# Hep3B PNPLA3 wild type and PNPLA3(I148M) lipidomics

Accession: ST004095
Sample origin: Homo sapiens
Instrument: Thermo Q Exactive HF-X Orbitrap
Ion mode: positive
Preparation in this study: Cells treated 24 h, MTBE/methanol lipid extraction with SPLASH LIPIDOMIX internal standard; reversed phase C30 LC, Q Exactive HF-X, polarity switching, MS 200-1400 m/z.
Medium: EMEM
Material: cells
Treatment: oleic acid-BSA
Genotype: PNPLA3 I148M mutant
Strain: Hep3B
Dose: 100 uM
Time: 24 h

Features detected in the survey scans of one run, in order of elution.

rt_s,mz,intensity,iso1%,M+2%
959,1001.9039,5.2e5,-,-
960,877.6412,6.9e5,63,-
960,864.6455,3.3e6,47,-
961,845.6717,1.1e6,-,-
961,861.6838,8.9e5,-,-
962,788.7573,5.5e5,-,-
965,790.6301,4.4e6,-,-
965,850.6684,3.7e6,52,12
968,1339.8824,6.9e6,79,38
968,656.5949,5.5e6,61,22
968,1356.9091,4.1e6,77,35
968,616.6034,3.8e6,50,15
968,846.6226,3.8e6,50,11
968,892.6786,2.6e6,56,29
968,1361.8646,2.4e6,92,35
968,791.6344,1.9e6,-,-
968,678.6507,1.4e6,35,-
968,672.5686,6.7e5,-,-
968,593.5976,5.0e6,39,9
968,634.6130,4.8e6,47,13
969,615.5798,1.0e6,-,-
970,794.6050,6.9e5,-,-
970,716.6203,6.8e5,-,-
971,1152.7977,4.9e6,70,21
971,1174.7794,7.2e5,50,-
972,725.6081,6.9e5,46,-
972,598.5920,6.1e5,43,-
972,638.5841,5.5e5,-,-
973,1162.8184,7.3e6,74,31
973,707.6056,2.0e6,-,-
973,1179.8454,1.8e6,68,20
973,1184.8002,1.4e6,66,28
973,690.6030,1.3e6,52,19
973,695.5578,1.2e6,45,-
974,742.6342,1.4e6,70,24
974,747.5946,7.3e5,-,-
975,648.6278,1.4e6,38,-
975,669.5429,1.2e6,32,-
975,664.5874,6.6e5,-,-
975,670.6071,5.7e5,57,-
